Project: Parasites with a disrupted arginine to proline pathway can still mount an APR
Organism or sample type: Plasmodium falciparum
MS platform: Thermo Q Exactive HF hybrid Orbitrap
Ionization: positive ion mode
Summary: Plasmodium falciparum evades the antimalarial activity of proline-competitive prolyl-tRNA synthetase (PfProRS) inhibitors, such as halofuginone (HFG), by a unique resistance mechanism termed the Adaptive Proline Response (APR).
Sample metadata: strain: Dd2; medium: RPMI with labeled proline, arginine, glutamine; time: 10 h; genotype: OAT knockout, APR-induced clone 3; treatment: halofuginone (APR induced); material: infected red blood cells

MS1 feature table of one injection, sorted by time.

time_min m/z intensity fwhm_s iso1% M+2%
2.10 297.133 2.2e6 5 17 -
2.10 172.170 1.9e6 2 11 -
2.10 326.305 1.9e6 2 21 -
2.10 183.078 1.7e6 2 - -
2.10 333.144 1.6e6 2 22 -
2.10 97.065 8.3e5 8 - -
2.10 377.170 7.5e5 2 19 -
2.10 361.139 7.4e5 3 20 -
2.10 115.076 6.7e5 3 - -
2.10 153.077 6.6e5 8 - -
2.10 375.155 6.2e5 2 20 -
2.10 282.279 6.0e5 2 - -
2.10 95.085 5.4e5 3 - -
2.10 329.149 5.1e5 2 - -
2.10 141.091 4.9e5 5 - -
2.10 298.274 4.9e5 2 - -
2.10 345.144 4.8e5 2 - -
2.10 212.092 4.8e5 4 - -
2.10 424.363 4.2e5 2 - -
2.10 283.144 4.2e5 2 - -
2.10 447.201 4.1e5 2 - -
2.11 301.118 3.1e6 2 18 -
2.11 226.180 2.1e6 2 14 -
2.11 198.053 1.9e6 2 - -
2.11 244.191 1.7e6 2 15 -
2.11 123.081 1.5e6 8 - -
2.11 155.107 5.8e5 5 - -
2.11 121.101 5.2e5 3 - -
2.11 230.102 4.9e5 2 - -
2.11 89.060 4.6e5 2 - -
2.11 172.133 9.5e5 4 - -
2.11 107.070 8.7e5 2 - -
2.11 360.060 6.2e5 2 - -
2.11 601.519 6.0e5 2 46 -
2.11 183.102 5.8e5 7 - -
2.11 167.107 5.7e5 4 - -
2.11 153.091 5.3e5 5 - -
2.11 575.503 4.3e5 2 36 -
2.12 147.931 2.4e6 2 - -
2.12 149.931 2.2e6 2 - -
2.12 188.958 2.2e6 2 - -
2.12 190.957 2.1e6 2 - -
2.12 171.149 1.8e6 5 10 -
2.12 207.159 1.7e6 8 - -
2.12 211.133 1.4e6 5 11 -
2.12 603.535 9.5e5 3 46 -
2.12 577.519 8.1e5 2 37 -
2.12 313.273 8.0e5 3 19 -
2.12 339.289 5.6e5 3 20 -
2.12 229.143 5.2e5 3 - -
2.12 217.107 4.0e5 3 - -
2.12 637.305 5.9e5 3 30 -
2.12 369.351 5.6e5 3 30 -
2.13 141.000 7.0e5 10 - -
2.13 158.027 1.8e6 3 - -
2.13 119.086 1.0e6 2 - -
2.14 250.988 1.8e6 3 - -
2.14 728.169 1.1e6 6 38 26
2.15 216.085 1.0e6 17 - -
2.19 179.041 4.5e5 12 - -
2.19 338.050 1.3e6 12 - -
2.19 340.047 1.1e6 12 - -
2.19 187.225 9.7e5 11 - -
2.19 713.066 8.1e5 11 - -
2.19 446.053 8.1e5 11 - -
2.19 711.069 6.9e5 11 - -
2.19 448.050 5.6e5 10 - -
2.19 177.044 5.2e5 11 - -
2.19 342.044 4.8e5 11 - -
2.19 499.057 4.8e5 11 - -
2.19 497.060 4.4e5 10 - -
2.19 285.047 4.1e5 12 - -
2.20 250.988 2.5e6 4 - -
2.20 444.056 7.2e5 11 - -
2.20 336.053 7.0e5 11 - -
2.20 715.063 6.7e5 11 - -
2.30 74.096 7.5e5 4 - -
2.30 250.988 3.0e6 6 - -
2.36 250.988 2.9e6 3 - -
2.36 119.086 4.4e5 6 - -
2.37 74.096 7.1e5 6 - -
2.39 118.065 4.3e5 2 - -
2.39 460.269 5.9e5 11 - -
2.40 100.076 3.2e6 2 - -
2.41 195.088 1.4e6 5 - -
2.41 100.076 2.7e6 2 - -
2.42 100.076 3.3e6 2 - -
2.43 195.088 1.7e6 1 - -
2.43 171.149 5.3e5 2 - -
2.45 100.076 3.2e6 2 - -
2.45 195.088 2.2e6 1 - -
2.45 125.090 2.0e6 8 4 -
2.45 163.133 8.7e5 3 - -
2.45 250.988 3.2e6 7 - -
2.45 153.077 7.7e5 3 - -
2.45 171.149 4.8e5 3 - -
2.46 74.096 8.4e5 2 - -
2.47 100.076 3.0e6 2 - -
2.47 153.077 7.8e5 1 - -
2.49 195.088 3.2e6 3 9 -
2.49 153.077 1.0e6 9 - -
2.51 448.233 4.5e5 2 26 -
2.51 301.118 2.1e6 5 15 -
2.51 199.181 1.3e6 1 12 -
2.51 681.649 1.1e6 2 47 9
2.51 333.144 1.1e6 5 19 -
2.51 315.134 9.6e5 2 16 -
2.51 172.170 8.9e5 2 10 -
2.51 328.321 8.2e5 2 21 -
2.51 326.305 6.3e5 2 25 -
2.52 300.289 1.5e6 2 20 -
2.52 158.027 9.0e5 4 - -
2.53 226.180 1.7e6 2 13 -
2.53 244.191 1.5e6 2 13 -
2.53 211.133 6.8e5 4 14 -
2.53 118.065 4.5e5 6 - -
2.53 195.088 2.2e6 3 - -
2.53 224.186 6.2e5 2 9 -
2.53 131.107 4.8e5 3 9 -
2.54 201.233 1.2e6 8 - -
2.54 73.065 5.2e5 3 - -
2.54 279.093 1.2e6 3 17 -
2.55 100.076 3.0e6 2 - -
2.56 128.144 4.3e5 25 9 -
2.57 196.170 3.3e6 7 - -
2.57 100.076 3.2e6 2 - -
2.58 250.988 3.1e6 5 - -
2.58 100.076 2.9e6 1 - -
2.59 196.170 3.3e6 15 13 -
2.60 265.003 1.1e6 29 3 -
2.61 102.091 4.7e5 5 6 -
2.65 172.133 9.4e5 9 - -
2.65 250.988 3.1e6 5 - -
2.65 195.088 2.0e6 4 - -
2.65 74.096 9.2e5 13 - -
2.65 361.139 5.9e5 16 20 -
2.66 186.222 3.2e6 10 - -
2.67 201.233 8.1e5 2 - -
2.70 158.027 8.9e5 7 - -
2.70 100.076 3.2e6 4 - -
2.70 118.065 4.6e5 8 - -
2.72 74.096 9.1e5 8 - -
2.73 195.088 2.0e6 4 - -
2.74 100.076 3.0e6 2 - -
2.75 118.065 4.5e5 2 - -
2.76 100.076 3.1e6 1 - -
2.76 671.176 1.8e6 14 43 8
2.76 652.153 1.3e6 13 36 29
2.76 697.210 9.2e5 13 42 -
2.76 153.077 6.3e5 4 - -
2.76 651.145 6.1e5 14 - -
2.76 172.133 4.8e5 12 - -
2.76 670.183 2.3e6 13 - -
2.77 100.076 3.2e6 2 - -
2.77 195.088 1.8e6 2 - -
2.77 618.182 7.9e5 14 17 -
2.78 158.027 1.1e6 6 - -
2.78 118.065 4.8e5 3 - -
2.80 250.988 2.4e6 3 - -
2.80 195.088 1.9e6 3 - -
2.80 251.185 9.1e5 14 14 -
2.80 614.181 6.2e5 13 - -
2.80 153.077 6.1e5 2 - -
2.80 197.173 4.2e5 12 - -
2.81 201.233 6.2e5 2 - -
2.82 179.128 8.0e5 6 - -
2.83 153.077 6.5e5 1 - -
2.83 171.149 4.9e5 7 - -
2.83 250.988 2.5e6 1 - -
2.84 158.027 8.3e5 1 - -
2.86 195.088 1.7e6 1 - -
2.86 102.128 1.0e6 3 - -
2.86 118.065 4.8e5 3 - -
2.87 158.027 9.8e5 8 - -
2.87 179.128 8.9e5 8 - -
2.87 74.096 7.2e5 6 - -
2.89 141.000 4.0e5 14 - -
2.90 250.988 2.9e6 3 - -
2.90 100.076 3.2e6 4 - -
2.90 195.088 1.7e6 2 - -
2.90 102.128 1.1e6 9 - -
2.90 193.144 7.7e5 12 - -
2.90 153.077 5.9e5 8 - -
2.90 118.065 4.7e5 3 - -
2.90 309.227 4.5e5 16 19 -
2.92 100.076 3.1e6 3 - -
2.92 201.233 4.8e5 2 - -
2.93 74.096 6.2e5 1 - -
2.94 250.988 3.4e6 4 - -
2.94 120.045 8.5e5 4 - -
2.95 118.065 4.8e5 3 - -
2.97 100.076 3.2e6 2 - -
2.97 195.088 1.9e6 4 - -
2.98 74.096 6.5e5 6 - -
2.98 195.088 1.9e6 2 - -
2.99 250.988 3.1e6 3 - -
2.99 118.065 4.5e5 1 - -
3.00 197.173 4.1e5 10 - -
3.00 165.112 5.7e5 3 - -
3.00 118.065 4.7e5 3 - -
